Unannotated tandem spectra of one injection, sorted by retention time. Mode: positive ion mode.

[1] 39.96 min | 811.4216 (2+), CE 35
strong (>30%): 680.401 736.957
medium (5-30%): 666.261 723.124 737.908 788.453 793.739 1164.472 1165.534 1222.509

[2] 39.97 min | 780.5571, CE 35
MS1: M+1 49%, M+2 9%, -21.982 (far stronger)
strong (>30%): 500.484 502.452 597.605 721.353
medium (5-30%): 274.332 518.552 520.615 697.367 734.215 762.477

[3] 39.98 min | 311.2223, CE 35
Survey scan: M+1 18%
strong (>30%): 293.294

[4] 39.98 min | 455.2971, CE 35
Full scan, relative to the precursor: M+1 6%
strong (>30%): 314.362 437.132
weak (<5%): 394.140

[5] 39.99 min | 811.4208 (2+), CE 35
strong (>30%): 680.291 736.758 737.444
medium (5-30%): 666.162 681.037 722.851 788.350 793.633 1165.567 1222.488

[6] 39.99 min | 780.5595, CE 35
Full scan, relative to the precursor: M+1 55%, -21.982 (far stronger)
strong (>30%): 500.390 721.394
medium (5-30%): 502.460 568.223 597.284 630.541 663.111 697.529 729.993 762.185

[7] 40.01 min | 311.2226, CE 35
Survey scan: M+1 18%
strong (>30%): 293.253

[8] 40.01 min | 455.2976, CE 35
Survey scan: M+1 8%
strong (>30%): 314.321 437.154
medium (5-30%): 313.341
weak (<5%): 394.179

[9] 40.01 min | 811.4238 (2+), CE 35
strong (>30%): 680.270 736.994
medium (5-30%): 666.258 680.925 722.803 736.327 788.558 793.548 1066.522 1165.551

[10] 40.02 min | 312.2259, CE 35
strong (>30%): 246.092 270.002 283.972 294.251
medium (5-30%): 204.034 206.092 210.233 247.127 248.146
weak (<5%): 211.218

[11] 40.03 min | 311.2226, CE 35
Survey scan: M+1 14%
strong (>30%): 293.229

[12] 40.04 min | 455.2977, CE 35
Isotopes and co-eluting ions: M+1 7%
strong (>30%): 437.176
medium (5-30%): 313.316 394.226

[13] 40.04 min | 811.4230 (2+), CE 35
strong (>30%): 680.227 736.944
medium (5-30%): 666.180 680.993 722.838 788.546 794.020 1066.486 1165.544 1222.434

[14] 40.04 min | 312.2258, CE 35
strong (>30%): 246.031 269.957 284.051
medium (5-30%): 177.025 203.955 206.047 211.187 248.110 294.238
weak (<5%): 249.151

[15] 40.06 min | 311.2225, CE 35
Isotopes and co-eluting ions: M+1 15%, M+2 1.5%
strong (>30%): 293.215

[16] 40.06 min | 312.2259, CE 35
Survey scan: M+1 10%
strong (>30%): 246.035 269.905 283.994
medium (5-30%): 204.104 206.012 247.107 248.045 249.042 294.250
weak (<5%): 177.038

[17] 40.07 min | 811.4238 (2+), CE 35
strong (>30%): 680.311 736.777
medium (5-30%): 666.247 681.051 722.994 737.390 788.543 793.726 1165.521 1222.528

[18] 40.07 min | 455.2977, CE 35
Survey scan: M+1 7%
strong (>30%): 314.336 437.143
medium (5-30%): 313.325 394.028
weak (<5%): 349.098

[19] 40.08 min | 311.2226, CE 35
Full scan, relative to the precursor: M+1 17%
strong (>30%): 293.235

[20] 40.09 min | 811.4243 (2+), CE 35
strong (>30%): 680.381 736.947
medium (5-30%): 666.514 722.976 788.522 793.489 1066.472 1164.614 1165.558 1166.553

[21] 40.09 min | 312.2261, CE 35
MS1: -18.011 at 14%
strong (>30%): 246.046 248.039 269.941 283.959
medium (5-30%): 177.020 204.030 205.989 211.113 247.042
weak (<5%): 210.046

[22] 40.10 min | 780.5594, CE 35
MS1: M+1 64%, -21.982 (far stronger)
strong (>30%): 502.360 597.537 721.276
medium (5-30%): 520.290 527.563 575.231 618.574 697.598 762.304 763.336

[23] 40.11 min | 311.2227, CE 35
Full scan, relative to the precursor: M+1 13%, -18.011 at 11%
strong (>30%): 293.209

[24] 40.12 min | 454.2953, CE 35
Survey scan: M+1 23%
strong (>30%): 313.298 436.107
weak (<5%): 393.062

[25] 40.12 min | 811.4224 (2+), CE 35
strong (>30%): 680.439 736.923
medium (5-30%): 666.246 679.787 722.845 788.442 793.604 1066.479 1164.648 1165.612

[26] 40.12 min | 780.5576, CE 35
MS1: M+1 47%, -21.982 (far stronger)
strong (>30%): 500.376 721.388
medium (5-30%): 501.474 518.337 519.396 520.402 527.572 597.557 697.386 762.465

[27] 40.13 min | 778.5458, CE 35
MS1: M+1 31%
strong (>30%): 500.212 518.229 521.459 552.563 553.603 649.520
medium (5-30%): 473.383 502.686 650.239 680.220

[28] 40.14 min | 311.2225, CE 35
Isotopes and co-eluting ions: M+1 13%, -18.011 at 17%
strong (>30%): 293.257
medium (5-30%): 245.057 246.070 247.076 283.008 284.043
weak (<5%): 248.078 268.977

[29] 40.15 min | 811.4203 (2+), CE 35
strong (>30%): 680.245 736.770
medium (5-30%): 666.582 681.052 722.794 737.500 788.514 1164.486 1165.542 1222.556

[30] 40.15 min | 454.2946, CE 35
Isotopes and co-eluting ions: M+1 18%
strong (>30%): 313.327 436.153
medium (5-30%): 392.984

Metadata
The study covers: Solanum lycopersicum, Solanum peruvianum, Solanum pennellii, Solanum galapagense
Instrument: LTQ-FT (Thermo Fisher Scientific)
Run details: organism: Solanum galapagense; cultivar: LA1408; tissue: fruit
Title: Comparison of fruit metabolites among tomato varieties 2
